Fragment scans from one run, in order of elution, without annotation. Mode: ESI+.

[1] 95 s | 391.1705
76.0767 / 39
181.0780 / 39
203.0590 / 34
233.0216 / 101
233.0773 / 999
234.0876 / 115
235.0853 / 31
265.0891 / 31

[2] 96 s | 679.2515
337.1031 / 519
338.1024 / 99
365.1322 / 999
366.1342 / 263
367.1414 / 44

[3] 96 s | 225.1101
177.0096 / 168
199.0642 / 116
206.0831 / 158
207.1040 / 49
221.0331 / 175
221.9554 / 226
225.1079 / 999

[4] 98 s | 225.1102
109.1021 / 114
149.0580 / 62
169.0901 / 92
206.0812 / 69
209.1356 / 24
225.1080 / 999

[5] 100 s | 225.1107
105.0229 / 70
148.9729 / 99
163.0691 / 33
165.0499 / 82
172.9650 / 83
182.0791 / 82
207.0955 / 83
225.1092 / 999

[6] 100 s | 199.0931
95.0493 / 97
105.0215 / 213
141.0432 / 113
141.0885 / 159
155.0672 / 110
181.1409 / 154
182.0768 / 102
199.0970 / 999

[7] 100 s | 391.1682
149.0174 / 40
167.0164 / 45
181.0770 / 100
183.0975 / 41
195.0992 / 41
209.0802 / 53
226.1150 / 45
233.0408 / 185
233.0766 / 999
234.0491 / 38
234.0914 / 85
239.0428 / 49
243.0688 / 50
283.0258 / 47
310.1120 / 58
325.1597 / 37
362.0576 / 42
369.2349 / 39

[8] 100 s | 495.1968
123.0790 / 40
181.0698 / 42
182.9829 / 49
255.0800 / 46
257.0995 / 44
275.1497 / 40
283.1133 / 47
301.0975 / 37
319.2240 / 36
321.1186 / 37
325.2032 / 48
337.0470 / 113
337.1002 / 999
338.1080 / 309
365.1597 / 37
367.1123 / 42
420.9525 / 41
437.0904 / 52

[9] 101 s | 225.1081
95.0901 / 97
123.0139 / 90
139.0506 / 63
156.9766 / 57
167.9653 / 75
189.1005 / 72
192.0318 / 83
192.0665 / 76
211.9015 / 61
225.1100 / 999

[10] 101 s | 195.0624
107.0827 / 100
113.0833 / 110
135.0440 / 68
160.1160 / 108
163.0229 / 114
195.0597 / 999

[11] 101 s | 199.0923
93.0458 / 148
105.0300 / 113
140.0442 / 88
155.0638 / 67
173.0675 / 90
176.0193 / 117
180.0207 / 84
181.0414 / 42
184.1259 / 42
196.0468 / 125
199.0902 / 999

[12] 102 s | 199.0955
88.9632 / 471
105.0336 / 673
107.0894 / 572
128.9577 / 999
129.0551 / 808
139.9928 / 550
140.0403 / 819
155.0721 / 561
165.0704 / 505
167.0632 / 786
176.9833 / 628
178.0579 / 337
181.0561 / 662

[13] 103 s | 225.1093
93.0716 / 65
98.9976 / 100
121.0698 / 91
167.1103 / 83
169.0695 / 132
184.0939 / 36
189.1082 / 106
191.0702 / 20
205.0820 / 85
207.0462 / 72
207.0762 / 101
207.1069 / 47
207.1406 / 160
209.1459 / 64
225.1102 / 999

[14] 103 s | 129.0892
97.0668 / 279
111.0458 / 672
111.0742 / 419
129.0905 / 999

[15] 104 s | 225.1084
94.0913 / 180
146.1066 / 272
155.0722 / 170
181.0522 / 54
189.1239 / 170
207.0138 / 105
208.0760 / 153
209.1621 / 126
225.1111 / 999

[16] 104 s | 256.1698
89.0584 / 86
90.0640 / 67
105.0136 / 99
115.0711 / 80
133.0655 / 67
133.0855 / 71
161.0089 / 84
163.0751 / 241
177.0518 / 92
177.1062 / 101
181.0411 / 62
186.0481 / 63
195.1305 / 87
212.9905 / 86
229.1787 / 63
237.2203 / 64
239.1476 / 999
240.1556 / 94

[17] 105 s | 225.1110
80.9671 / 50
96.0712 / 63
107.0567 / 48
111.0802 / 51
127.0796 / 20
139.1060 / 119
160.9750 / 41
180.0770 / 47
181.0637 / 40
207.0522 / 44
207.1015 / 66
209.0823 / 29
209.1546 / 46
225.1100 / 999

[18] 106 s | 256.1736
83.0290 / 82
98.9818 / 59
103.0593 / 68
105.0363 / 74
109.1011 / 68
121.1011 / 77
133.0847 / 104
143.0921 / 78
163.0788 / 73
164.0405 / 51
174.9871 / 91
179.1014 / 67
180.9771 / 69
197.0136 / 57
210.0589 / 59
239.0734 / 55
239.1501 / 999
240.1524 / 176

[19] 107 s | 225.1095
107.0513 / 53
125.0971 / 76
139.0516 / 45
149.0601 / 87
165.9728 / 98
193.0794 / 69
193.9658 / 57
197.0577 / 13
199.1219 / 61
206.0709 / 74
207.0958 / 76
209.0803 / 50
225.1104 / 999

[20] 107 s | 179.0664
121.0058 / 912
143.0912 / 999

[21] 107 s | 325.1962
181.0790 / 535
183.0870 / 545
195.0972 / 343
203.0457 / 474
215.0344 / 454
224.2467 / 847
228.2013 / 514
241.1024 / 454
249.0433 / 635
253.0900 / 414
257.0571 / 565
261.0761 / 555
277.0982 / 918
283.2588 / 999
284.9864 / 373
289.1078 / 393
302.0434 / 373
323.0903 / 474

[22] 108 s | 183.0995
83.0466 / 33
93.0690 / 33
99.0304 / 40
105.0245 / 29
113.9653 / 22
123.0672 / 38
144.9791 / 24
157.0278 / 32
159.9546 / 34
159.9760 / 26
160.9466 / 37
165.0774 / 59
165.0956 / 106
165.1323 / 45
177.9807 / 36
183.0973 / 999

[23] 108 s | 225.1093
81.0727 / 555
90.9823 / 753
95.0855 / 642
105.0247 / 642
119.0537 / 395
137.1209 / 358
139.0735 / 531
149.0935 / 629
153.0934 / 642
167.1079 / 999
192.9686 / 678
207.0759 / 580
207.1076 / 395

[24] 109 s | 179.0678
105.0244 / 159
149.9938 / 159
169.0525 / 123
179.0658 / 999

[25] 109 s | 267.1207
105.0277 / 187
149.0605 / 254
162.9958 / 157
163.1623 / 187
167.0740 / 195
171.0273 / 157
171.0924 / 172
181.0811 / 228
185.1193 / 240
191.0258 / 187
199.8612 / 165
206.9896 / 161
225.1196 / 273
235.0510 / 228
245.0580 / 150
265.0670 / 206
265.1312 / 198
267.1225 / 999

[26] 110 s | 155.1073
95.0509 / 285
97.0718 / 274
99.0854 / 251
105.0337 / 336
109.1003 / 181
113.0952 / 166
145.1338 / 158
155.1089 / 999

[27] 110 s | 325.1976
135.1009 / 136
137.1328 / 129
141.0515 / 131
149.0665 / 129
153.0905 / 160
159.1064 / 157
164.1574 / 124
167.1098 / 155
181.0850 / 134
195.0658 / 134
211.0840 / 124
259.0939 / 98
270.9939 / 152
275.0484 / 139
281.0824 / 126
284.9959 / 118
285.2599 / 116
325.1994 / 999

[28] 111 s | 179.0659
135.1179 / 999
175.0288 / 548

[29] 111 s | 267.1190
111.1190 / 131
132.0938 / 182
160.9895 / 107
163.0755 / 120
206.0895 / 203
207.0954 / 107
227.0090 / 179
239.0452 / 83
241.0440 / 56
244.0418 / 83
249.0478 / 120
250.1902 / 166
251.2393 / 134
265.2493 / 93
267.1165 / 999

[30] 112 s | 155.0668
97.0691 / 224
99.0406 / 96
109.0985 / 117
113.9609 / 90
121.1008 / 160
123.0770 / 171
127.0769 / 77
155.0680 / 999

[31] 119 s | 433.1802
223.0919 / 157
225.1121 / 32
233.0778 / 999
234.0830 / 168

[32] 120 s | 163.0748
104.9976 / 57
105.0210 / 123
105.0379 / 178
109.1023 / 42
122.0635 / 86
163.0733 / 999

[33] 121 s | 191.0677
131.0077 / 76
155.0932 / 55
174.1075 / 101
191.0663 / 999

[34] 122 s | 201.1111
87.0353 / 120
95.0838 / 142
97.0639 / 151
99.0417 / 300
99.0796 / 145
123.0759 / 96
125.0618 / 140
155.1052 / 165
165.0936 / 160
165.1249 / 142
168.9987 / 89
181.1337 / 98
183.0548 / 107
183.0820 / 169
183.1041 / 999
183.1316 / 298
184.0994 / 131
196.0157 / 102

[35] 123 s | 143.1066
97.0980 / 118
107.0807 / 72
125.0979 / 471
143.1035 / 999

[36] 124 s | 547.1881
233.0771 / 143
337.0174 / 44
337.1046 / 999
338.1046 / 260

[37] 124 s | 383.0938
169.0531 / 408
171.0916 / 420
180.0193 / 277
183.0729 / 208
183.0972 / 461
184.0951 / 294
187.0260 / 273
197.0811 / 236
200.0928 / 208
223.0498 / 220
223.0945 / 999
225.0814 / 318
233.0706 / 934
234.0668 / 257
248.1198 / 212
285.0799 / 236
381.0997 / 339
383.0896 / 559

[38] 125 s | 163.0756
105.0213 / 727
105.0360 / 999
123.0804 / 212

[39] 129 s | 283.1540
89.0583 / 90
100.0884 / 65
133.0778 / 99
139.1122 / 61
151.0686 / 64
163.0705 / 81
163.1509 / 76
166.1214 / 62
167.1404 / 73
193.1850 / 87
195.1262 / 62
197.0048 / 68
247.2262 / 88
249.1523 / 87
265.1487 / 70
265.2493 / 67
281.1176 / 86
283.1509 / 999

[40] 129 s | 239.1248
105.0275 / 180
106.0320 / 91
121.0678 / 109
141.0587 / 84
162.9929 / 116
163.0741 / 875
164.0802 / 174
181.0542 / 88
189.0759 / 89
193.0194 / 81
195.1078 / 93
199.0284 / 98
217.0419 / 91
220.1133 / 98
222.0815 / 79
223.0993 / 128
237.1617 / 82
239.1229 / 999

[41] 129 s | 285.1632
83.0833 / 364
94.0631 / 276
106.0358 / 282
125.0882 / 320
149.0608 / 276
167.1815 / 348
173.1198 / 309
179.1064 / 381
193.0742 / 276
200.0621 / 282
231.0640 / 298
247.2054 / 309
249.1374 / 276
255.0404 / 370
266.1904 / 392
267.1126 / 287
283.1097 / 420
283.1519 / 999

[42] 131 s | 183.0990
93.0667 / 82
95.0869 / 42
109.0701 / 35
111.1109 / 49
137.0792 / 55
141.0931 / 34
148.1226 / 34
153.0464 / 95
153.0645 / 59
154.0650 / 30
159.9670 / 46
161.9664 / 35
165.0448 / 34
165.0927 / 155
166.0948 / 45
167.0626 / 54
177.9825 / 38
183.0974 / 999

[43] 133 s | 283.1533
147.1271 / 117
153.1102 / 112
163.1366 / 90
165.0261 / 93
167.0692 / 118
177.1081 / 108
188.0327 / 97
209.1929 / 118
225.1146 / 92
247.2427 / 244
265.1456 / 207
265.2237 / 98
265.2573 / 173
266.2424 / 100
267.1173 / 153
267.1570 / 110
281.1303 / 207
283.1501 / 999

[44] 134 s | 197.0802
95.0380 / 37
99.0408 / 30
125.0372 / 42
125.0589 / 79
126.0554 / 28
137.0544 / 35
137.0847 / 31
139.0696 / 35
139.1069 / 40
151.0409 / 270
152.0474 / 55
153.0755 / 31
163.0773 / 31
179.0724 / 96
180.0576 / 42
181.0892 / 176
181.1145 / 46
197.0782 / 999

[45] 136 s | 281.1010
111.0769 / 225
127.0367 / 580
162.9896 / 194
170.0625 / 369
182.0547 / 200
185.0834 / 999
191.0657 / 239
219.0670 / 261
219.0941 / 228
223.0668 / 214
223.0929 / 278
227.0883 / 250
252.0908 / 247
262.1476 / 219
263.0840 / 791
264.0930 / 397
268.0794 / 364
281.0987 / 997

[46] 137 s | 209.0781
93.0685 / 191
95.0463 / 255
95.0851 / 333
99.0425 / 278
105.0241 / 171
123.0444 / 233
127.1081 / 281
135.0833 / 262
149.0348 / 294
149.0592 / 999
151.0774 / 239
167.0719 / 472
168.0650 / 168
169.1220 / 404
175.0968 / 213
191.0606 / 178
191.1122 / 265
209.0780 / 938

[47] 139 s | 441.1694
127.1202 / 102
139.0388 / 78
160.9944 / 81
181.0600 / 94
215.0889 / 78
215.1293 / 88
216.1385 / 74
223.0962 / 104
224.0881 / 74
225.1196 / 71
233.0820 / 999
235.0482 / 78
241.0858 / 81
241.1413 / 112
244.0236 / 71
251.1341 / 178
379.7516 / 90
439.2247 / 177

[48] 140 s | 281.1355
89.0464 / 82
105.0322 / 74
127.0851 / 84
133.0932 / 79
137.0668 / 69
153.0193 / 72
167.0719 / 70
179.0887 / 82
183.1058 / 78
195.1722 / 88
223.0935 / 74
235.1492 / 73
239.1306 / 80
247.2452 / 80
263.2394 / 69
265.0872 / 73
279.2730 / 76
281.1326 / 999

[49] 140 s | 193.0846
157.1203 / 999
188.9919 / 756

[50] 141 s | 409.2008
167.0324 / 204
167.0794 / 182
197.1155 / 178
203.0393 / 165
211.0990 / 224
234.0689 / 169
234.1196 / 201
239.1233 / 198
241.1412 / 178
242.0489 / 175
251.1218 / 847
288.1300 / 227
303.0654 / 230
339.2223 / 214
359.2457 / 172
391.1981 / 422
407.1007 / 340
407.1841 / 999

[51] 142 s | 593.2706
251.0761 / 32
251.1252 / 999
252.1287 / 136
253.1145 / 37
277.0980 / 42
279.1188 / 53
281.0872 / 41
281.1269 / 45
283.1542 / 75
337.1090 / 113
365.0909 / 33
365.1367 / 101

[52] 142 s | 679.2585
337.0508 / 41
337.1034 / 513
338.0895 / 63
365.1321 / 999
366.0882 / 45
366.1373 / 162
367.1463 / 47

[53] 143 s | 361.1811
95.0391 / 91
163.0751 / 999
165.1147 / 71
171.0808 / 81
189.0543 / 86
191.0616 / 71
199.0608 / 74
207.0291 / 99
213.0551 / 73
223.0999 / 71
253.0850 / 77
255.1758 / 110
261.1815 / 74
303.0951 / 79
303.1308 / 289
304.1501 / 133
359.1137 / 90
361.1777 / 887

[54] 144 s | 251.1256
99.0399 / 32
159.0139 / 51
169.1197 / 48
175.1083 / 42
179.0415 / 50
181.0969 / 34
190.0567 / 49
193.0443 / 32
202.1159 / 37
217.0631 / 41
219.0698 / 47
223.0810 / 31
234.0084 / 37
235.0767 / 35
235.2069 / 37
248.0610 / 44
249.0786 / 37
251.1219 / 999

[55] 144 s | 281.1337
130.0977 / 35
139.0777 / 31
141.0545 / 27
159.0806 / 36
161.0898 / 31
165.0458 / 34
199.0704 / 28
200.1072 / 29
204.0431 / 51
217.0853 / 31
219.0763 / 29
241.2217 / 30
245.1201 / 34
245.2382 / 33
259.0066 / 49
265.1355 / 93
279.1212 / 59
281.1366 / 999

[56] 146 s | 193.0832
147.1017 / 55
148.0511 / 79
162.0470 / 47
164.0662 / 40
164.9791 / 40
175.0311 / 21
178.0599 / 107
181.9451 / 66
193.0835 / 999

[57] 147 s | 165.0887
96.0850 / 354
105.0367 / 999
108.0845 / 134
109.0552 / 433
122.1012 / 409
123.1167 / 496
143.9981 / 433
149.0655 / 684
161.9740 / 275

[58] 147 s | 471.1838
149.0599 / 63
150.0656 / 61
181.0392 / 128
209.0819 / 105
233.0388 / 91
233.0802 / 190
234.0778 / 206
239.0369 / 81
243.0789 / 78
255.1182 / 74
259.0670 / 81
261.0952 / 350
261.1103 / 356
262.0945 / 86
281.1330 / 68
283.1481 / 163
440.1616 / 100
471.1789 / 999

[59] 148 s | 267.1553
99.0459 / 24
159.0779 / 48
161.0414 / 20
167.1022 / 20
173.0615 / 37
181.0603 / 21
187.0806 / 35
188.0784 / 26
189.0921 / 35
207.1070 / 23
209.1165 / 64
230.1184 / 25
231.1351 / 25
249.1118 / 396
249.1511 / 25
250.0856 / 23
250.1207 / 32
267.1555 / 999

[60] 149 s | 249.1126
127.1141 / 658
147.0809 / 449
157.0819 / 457
159.0857 / 999
171.0508 / 395
173.0749 / 395
183.1006 / 333
189.0342 / 519
189.0886 / 263
197.1221 / 519
201.0964 / 480
204.0750 / 945
213.0941 / 279
213.1594 / 558
218.0935 / 325
231.0753 / 333
231.1389 / 263
232.1469 / 302

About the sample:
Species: Homo sapiens
Mass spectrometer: maXis
Study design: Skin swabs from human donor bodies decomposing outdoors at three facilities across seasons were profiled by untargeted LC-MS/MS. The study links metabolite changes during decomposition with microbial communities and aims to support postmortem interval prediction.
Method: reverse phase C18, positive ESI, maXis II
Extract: 80% methanol
Material: skin swab
Clinical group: deceased
Treatment: decomposition of donor body outdoors
Data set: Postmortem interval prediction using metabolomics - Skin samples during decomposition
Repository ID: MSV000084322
